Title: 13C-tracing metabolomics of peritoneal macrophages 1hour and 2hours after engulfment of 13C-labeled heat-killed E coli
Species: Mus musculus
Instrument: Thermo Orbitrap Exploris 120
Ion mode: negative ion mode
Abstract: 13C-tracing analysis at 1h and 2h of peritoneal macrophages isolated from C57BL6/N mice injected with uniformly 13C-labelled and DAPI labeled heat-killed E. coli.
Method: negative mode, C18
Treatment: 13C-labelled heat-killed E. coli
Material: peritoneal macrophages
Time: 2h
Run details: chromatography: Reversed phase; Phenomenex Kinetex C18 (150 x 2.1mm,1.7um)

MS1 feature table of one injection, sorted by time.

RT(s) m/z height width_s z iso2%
61 162.893 2.0e5 4 - -
61 161.894 8.1e4 7 - -
62 160.893 1.4e5 4 - -
62 172.994 8.2e4 4 - -
63 83.025 2.9e5 18 1 -
63 68.014 1.5e5 3 - -
63 98.025 8.1e4 17 - -
63 120.032 2.8e5 4 - -
63 102.957 9.2e4 17 - -
64 160.893 1.4e5 4 - -
64 80.002 7.5e4 9 - -
64 78.919 3.5e5 7 - -
65 120.032 2.6e5 2 - -
65 78.919 3.5e5 2 - -
65 89.024 1.0e5 3 - -
66 159.894 1.3e5 2 - -
66 158.893 7.6e4 2 - -
67 96.970 1.7e5 2 - -
67 80.002 7.5e4 1 - -
67 187.010 1.3e5 5 - -
67 75.009 1.1e5 7 - -
67 161.894 7.6e4 2 - -
68 68.014 1.5e5 2 - -
68 172.994 8.8e4 4 - -
68 237.871 7.9e4 54 - -
68 126.965 4.0e5 1 - -
68 66.010 9.2e4 2 - -
69 96.970 1.7e5 15 - -
69 160.893 1.4e5 10 - -
69 89.024 1.0e5 3 - -
69 172.994 8.7e4 4 - -
69 173.102 7.8e4 14 - -
70 120.032 2.7e5 2 - -
70 162.893 2.0e5 6 - -
70 240.871 1.2e5 53 - -
70 66.010 9.0e4 3 - -
70 165.075 8.9e4 14 - -
70 143.916 2.4e5 9 - -
70 103.040 2.3e5 4 - -
70 187.010 1.2e5 2 - -
70 174.970 7.8e4 43 - -
70 234.872 7.1e4 54 - -
71 126.965 4.1e5 4 - -
71 78.919 3.6e5 3 - -
71 98.025 8.1e4 5 - -
71 238.870 8.3e4 54 - -
71 141.017 3.1e5 2 - -
71 158.893 7.5e4 7 - -
72 159.894 1.3e5 10 - -
72 187.010 1.1e5 1 - -
72 120.032 2.7e5 3 - -
74 112.986 4.9e5 2 - -
74 78.919 3.5e5 3 - -
74 80.917 3.9e5 4 - -
75 126.965 4.0e5 3 - -
75 141.017 3.2e5 3 - -
75 68.014 1.4e5 9 - -
75 98.025 8.9e4 5 - -
75 134.895 3.3e5 30 - -
75 75.009 1.4e5 7 - -
75 89.024 9.6e4 7 - -
76 120.032 2.7e5 4 - -
76 103.040 2.3e5 11 - -
77 126.965 4.2e5 5 - -
77 78.919 3.5e5 3 - -
78 158.893 7.5e4 9 - -
78 162.893 1.8e5 2 - -
78 172.994 7.6e4 6 - -
78 68.014 1.2e5 2 - -
78 159.894 1.2e5 1 - -
79 187.010 9.7e4 2 - -
79 160.893 1.3e5 5 - -
80 75.009 1.2e5 2 - -
80 98.025 7.4e4 2 - -
80 127.001 3.7e5 21 - -
80 159.894 1.3e5 2 - -
80 187.010 1.1e5 3 - -
80 80.002 7.4e4 14 - -
80 143.916 2.2e5 4 - -
81 101.024 1.2e5 8 - -
81 78.919 3.5e5 4 - -
81 89.024 9.1e4 4 - -
82 75.009 1.0e5 2 - -
82 159.894 1.2e5 1 - -
83 96.970 1.2e5 15 - -
83 112.986 4.7e5 9 - -
83 120.032 2.7e5 3 - -
83 160.893 1.3e5 1 - -
83 75.009 1.0e5 2 - -
83 80.002 7.5e4 2 - -
84 126.965 4.0e5 4 - -
84 80.917 3.7e5 22 - -
84 93.021 1.1e5 45 - -
84 89.024 9.5e4 2 - -
85 221.093 9.6e4 24 - -
85 158.893 6.8e4 5 - -
85 143.916 2.2e5 3 - -
85 126.965 4.2e5 5 - -
85 78.919 3.5e5 2 - -
86 172.994 6.7e4 2 - -
86 120.032 2.6e5 2 - -
86 159.894 1.2e5 2 - -
86 143.916 2.5e5 7 - -
86 96.960 6.8e4 18 - -
87 174.970 6.9e4 4 - -
87 187.010 1.0e5 2 - -
87 162.893 1.9e5 4 - -
87 160.893 1.3e5 2 - -
88 89.024 9.2e4 2 - -
88 172.994 7.4e4 3 - -
88 103.040 1.9e5 2 - -
88 161.894 7.8e4 15 - -
88 75.009 1.1e5 1 - -
88 89.024 9.5e4 2 - -
89 134.895 2.0e5 1 - -
89 162.893 1.9e5 3 - -
89 84.991 8.8e4 36 - -
90 160.893 1.3e5 5 - -
90 187.010 1.1e5 2 - -
90 80.002 8.0e4 8 - -
90 120.032 2.7e5 2 - -
92 120.032 2.6e5 1 - -
92 159.894 1.1e5 2 - -
92 187.010 1.0e5 1 - -
93 78.919 3.5e5 5 - -
93 75.009 1.0e5 2 - -
93 159.894 1.1e5 4 - -
94 89.024 9.7e4 5 - -
94 98.025 7.9e4 12 - -
94 127.001 4.0e5 6 - -
95 143.916 2.3e5 2 - -
96 78.919 3.2e5 2 - -
97 143.916 2.6e5 2 - -
97 187.010 1.1e5 5 - -
97 159.894 1.0e5 6 - -
97 102.957 1.1e5 27 - -
97 68.996 6.8e4 33 - -
97 78.919 3.4e5 2 - -
97 75.009 1.3e5 7 - -
97 93.021 1.2e5 5 - -
97 187.010 1.0e5 1 - -
98 112.986 5.4e5 5 - -
98 89.024 9.6e4 3 - -
99 78.919 3.3e5 1 - -
99 120.032 2.6e5 2 - -
99 160.893 1.0e5 5 - -
100 172.994 9.6e4 9 - -
100 187.098 2.1e5 1 1 -
101 134.047 2.5e5 1 - -
101 143.916 2.9e5 5 - -
101 187.010 1.4e5 7 1 -
101 172.994 1.2e5 2 - -
101 253.061 1.0e5 1 - -
101 320.173 7.2e4 1 - -
101 199.007 1.3e5 1 - -
102 261.128 2.5e5 1 1 -
102 83.025 2.5e5 25 - -
102 214.120 2.3e5 1 - -
102 227.140 1.4e5 2 1 -
102 271.070 7.5e4 1 - -
102 217.108 6.7e4 6 - -
102 293.151 3.6e5 1 1 -
102 586.917 1.4e5 1 3 -
102 880.878 1.4e5 1 2 -
102 706.814 1.2e5 1 2 -
102 260.104 1.1e5 1 - -
102 247.119 8.3e4 1 - -
102 109.041 7.2e4 8 - -
102 188.972 2.7e5 9 1 -
102 234.976 2.4e5 64 1 -
102 116.907 1.9e5 1 - -
102 118.904 1.8e5 1 - -
102 268.059 1.3e5 1 - -
102 581.258 9.8e4 1 - -
102 120.901 6.8e4 1 - -
103 267.081 4.7e5 1 1 -
103 273.098 3.1e5 2 1 -
103 160.897 7.1e4 2 - -
103 275.114 3.4e5 1 1 -
103 263.140 3.1e5 1 - -
103 259.119 5.6e5 1 1 8
103 327.135 4.2e5 1 1 -
103 257.103 1.8e5 1 1 -
103 303.139 1.3e5 1 - -
103 611.310 1.3e5 1 2 -
103 174.956 1.2e5 12 - -
103 106.041 1.2e5 3 - -
103 634.275 1.1e5 1 3 -
103 689.361 1.1e5 1 2 -
103 302.151 8.7e4 1 - -
103 199.098 8.6e4 4 - -
103 951.915 8.6e4 1 2 -
103 887.886 6.9e4 1 2 -
103 839.919 6.9e4 1 2 -
104 918.471 1.4e5 1 2 -
104 375.166 1.3e5 2 - -
104 172.994 1.1e5 5 - -
104 591.588 8.4e4 1 3 -
104 213.012 7.7e4 1 - -
104 229.108 7.0e4 4 - -
